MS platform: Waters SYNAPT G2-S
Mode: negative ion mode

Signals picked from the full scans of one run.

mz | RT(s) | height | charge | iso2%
153.091 | 363 | 5.3e5 | - | -
343.138 | 363 | 4.5e5 | - | -
382.094 | 363 | 4.4e5 | - | -
292.048 | 363 | 4.0e5 | - | -
390.063 | 363 | 3.4e5 | 1 | -
127.112 | 363 | 3.2e5 | - | -
226.018 | 363 | 2.8e5 | - | -
357.115 | 363 | 2.4e5 | - | -
419.129 | 363 | 2.2e5 | - | -
483.068 | 363 | 1.7e5 | - | -
433.117 | 365 | 2.6e5 | - | -
432.188 | 365 | 1.2e5 | - | -
437.087 | 367 | 3.9e5 | - | -
386.125 | 367 | 1.2e5 | - | -
412.977 | 369 | 3.7e5 | - | -
358.094 | 369 | 2.1e5 | - | -
185.117 | 371 | 1.2e5 | - | -
289.075 | 374 | 2.9e5 | - | -
334.132 | 374 | 2.7e5 | - | -
155.107 | 374 | 2.6e5 | - | -
256.121 | 376 | 3.6e5 | - | -
215.126 | 376 | 2.3e5 | - | -
209.047 | 378 | 3.7e5 | - | -
537.196 | 378 | 3.5e5 | - | -
526.120 | 378 | 3.4e5 | - | -
457.178 | 378 | 3.1e5 | - | -
241.102 | 378 | 1.2e5 | - | -
317.108 | 380 | 3.1e5 | - | -
287.150 | 380 | 2.2e5 | - | -
245.049 | 380 | 2.1e5 | - | -
391.069 | 380 | 1.2e5 | - | -
292.121 | 382 | 5.2e5 | - | -
394.151 | 382 | 4.0e5 | - | -
282.991 | 382 | 2.0e5 | - | -
195.058 | 382 | 1.5e5 | - | -
521.192 | 384 | 4.4e5 | - | -
411.071 | 384 | 3.6e5 | - | -
506.168 | 384 | 2.9e5 | - | -
293.014 | 384 | 2.8e5 | - | -
229.017 | 384 | 2.3e5 | - | -
247.025 | 384 | 2.2e5 | - | -
404.176 | 384 | 2.0e5 | - | -
172.052 | 384 | 1.9e5 | - | -
364.014 | 384 | 1.8e5 | - | -
559.243 | 384 | 1.5e5 | - | -
623.178 | 384 | 1.4e5 | - | -
265.074 | 386 | 4.3e5 | - | -
403.161 | 386 | 3.2e5 | - | -
667.227 | 386 | 2.5e5 | - | -
333.101 | 386 | 2.0e5 | - | -
687.272 | 386 | 1.6e5 | - | -
641.227 | 386 | 1.5e5 | - | -
407.129 | 388 | 3.4e5 | - | -
439.161 | 388 | 3.3e5 | - | -
489.150 | 388 | 2.8e5 | - | -
174.062 | 388 | 2.2e5 | - | -
337.133 | 388 | 2.0e5 | - | -
599.075 | 388 | 2.0e5 | - | -
674.304 | 388 | 1.8e5 | - | -
332.112 | 388 | 1.7e5 | - | -
297.007 | 390 | 3.6e5 | - | -
343.144 | 390 | 3.5e5 | - | -
625.186 | 390 | 2.8e5 | - | -
589.242 | 390 | 2.4e5 | - | -
132.047 | 390 | 2.3e5 | - | -
331.154 | 392 | 5.2e5 | - | -
395.078 | 392 | 4.9e5 | - | -
619.166 | 392 | 4.5e5 | - | -
651.096 | 392 | 4.5e5 | - | -
179.070 | 392 | 3.1e5 | - | -
549.247 | 392 | 3.0e5 | - | -
233.085 | 392 | 2.3e5 | - | -
164.047 | 392 | 2.2e5 | - | -
599.082 | 392 | 2.2e5 | - | -
306.135 | 394 | 3.7e5 | - | -
510.216 | 394 | 3.5e5 | - | -
419.134 | 394 | 3.2e5 | - | -
515.083 | 394 | 3.1e5 | - | -
633.092 | 394 | 2.1e5 | - | -
615.103 | 394 | 1.9e5 | - | -
545.247 | 394 | 1.7e5 | - | -
344.031 | 394 | 1.4e5 | - | -
241.142 | 397 | 4.9e5 | - | -
369.062 | 397 | 4.6e5 | - | -
543.236 | 397 | 4.5e5 | - | -
419.208 | 397 | 3.9e5 | - | -
569.202 | 397 | 3.9e5 | - | -
319.144 | 397 | 3.8e5 | - | -
585.112 | 397 | 3.5e5 | - | -
335.116 | 397 | 3.4e5 | - | -
685.262 | 397 | 3.1e5 | 1 | -
587.227 | 397 | 3.1e5 | - | -
557.250 | 397 | 2.3e5 | - | -
247.063 | 397 | 2.3e5 | - | -
772.271 | 397 | 2.2e5 | - | -
309.024 | 397 | 1.8e5 | - | -
405.044 | 397 | 1.2e5 | - | -
339.002 | 399 | 4.5e5 | - | -
539.214 | 399 | 4.1e5 | - | -
266.138 | 399 | 3.9e5 | - | -
249.078 | 399 | 3.9e5 | - | -
483.145 | 399 | 3.7e5 | - | -
286.165 | 399 | 3.5e5 | - | -
529.250 | 399 | 3.3e5 | - | -
481.209 | 399 | 3.3e5 | - | -
413.176 | 399 | 3.3e5 | - | -
463.123 | 399 | 3.2e5 | - | -
406.195 | 399 | 3.1e5 | - | -
335.044 | 399 | 3.0e5 | - | -
411.167 | 399 | 2.7e5 | - | -
499.232 | 399 | 2.6e5 | - | -
341.120 | 399 | 2.1e5 | - | -
380.076 | 399 | 1.7e5 | - | -
555.242 | 399 | 1.5e5 | - | -
221.086 | 399 | 1.4e5 | - | -
437.066 | 399 | 1.3e5 | - | -
439.070 | 401 | 4.5e5 | - | -
250.982 | 401 | 4.2e5 | - | -
467.189 | 401 | 3.7e5 | - | -
773.278 | 401 | 2.8e5 | - | -
331.089 | 401 | 2.7e5 | - | -
437.172 | 401 | 2.6e5 | - | -
353.125 | 401 | 2.1e5 | - | -
181.054 | 401 | 1.8e5 | - | -
235.971 | 401 | 1.8e5 | - | -
270.137 | 403 | 5.1e5 | - | -
347.126 | 403 | 4.8e5 | - | -
390.064 | 403 | 4.2e5 | - | -
263.127 | 403 | 3.5e5 | - | -
299.147 | 403 | 3.5e5 | - | -
352.120 | 403 | 3.2e5 | - | -
563.143 | 403 | 3.0e5 | - | -
264.124 | 403 | 2.4e5 | - | -
317.163 | 403 | 2.4e5 | - | -
444.192 | 403 | 2.3e5 | - | -
456.197 | 403 | 1.8e5 | - | -
251.056 | 403 | 1.8e5 | - | -
454.186 | 403 | 1.8e5 | - | -
193.038 | 403 | 1.5e5 | - | -
225.148 | 405 | 5.2e5 | - | -
497.236 | 405 | 4.5e5 | - | -
404.181 | 405 | 3.7e5 | - | -
395.169 | 405 | 3.7e5 | - | -
271.154 | 405 | 2.6e5 | - | -
376.162 | 407 | 5.0e5 | - | -
641.240 | 407 | 3.7e5 | - | -
1171.467 | 409 | 2.7e5 | - | -
315.170 | 409 | 2.6e5 | - | -
649.690 | 409 | 2.2e5 | - | -
407.227 | 411 | 4.0e5 | - | -
831.318 | 413 | 4.5e5 | - | -
463.161 | 413 | 4.2e5 | - | -
335.181 | 413 | 2.1e5 | - | -
498.269 | 415 | 4.2e5 | - | -
378.164 | 415 | 1.9e5 | - | -
418.200 | 415 | 1.9e5 | - | -
365.190 | 417 | 3.7e5 | - | -
289.039 | 417 | 3.7e5 | - | -
397.060 | 417 | 3.5e5 | - | -
211.042 | 417 | 3.1e5 | - | -
403.161 | 417 | 3.1e5 | - | -
245.138 | 417 | 2.7e5 | - | -
232.994 | 417 | 2.1e5 | - | -
467.203 | 417 | 1.8e5 | - | -
609.091 | 417 | 1.4e5 | - | -
503.187 | 420 | 4.5e5 | - | -
167.070 | 420 | 3.9e5 | - | -
443.198 | 420 | 3.7e5 | - | -
166.063 | 420 | 3.5e5 | - | -
609.218 | 420 | 1.9e5 | - | -
458.223 | 420 | 1.8e5 | - | -
269.011 | 420 | 1.2e5 | - | -
469.207 | 422 | 3.8e5 | - | -
337.057 | 422 | 3.3e5 | - | -
329.174 | 422 | 3.2e5 | - | -
258.991 | 422 | 2.9e5 | - | -
283.153 | 422 | 2.9e5 | - | -
335.117 | 422 | 2.5e5 | - | -
251.056 | 422 | 2.0e5 | - | -
281.069 | 422 | 1.6e5 | - | -
111.008 | 422 | 1.5e5 | - | -
332.191 | 424 | 4.9e5 | - | -
270.080 | 424 | 4.1e5 | - | -
289.143 | 424 | 3.1e5 | - | -
137.060 | 424 | 3.0e5 | - | -
737.265 | 424 | 2.8e5 | - | -
245.046 | 424 | 2.4e5 | - | -
310.040 | 424 | 2.3e5 | - | -
283.989 | 424 | 2.2e5 | - | -
352.119 | 424 | 2.2e5 | - | -
283.084 | 424 | 2.1e5 | - | -
172.999 | 424 | 1.3e5 | - | -
195.050 | 424 | 1.2e5 | - | -
151.076 | 426 | 4.4e5 | - | -
309.100 | 426 | 3.7e5 | - | -
627.176 | 426 | 2.8e5 | - | -
421.148 | 426 | 2.4e5 | - | -
438.192 | 426 | 2.1e5 | - | -
508.106 | 426 | 2.0e5 | - | -
665.238 | 426 | 1.8e5 | - | -
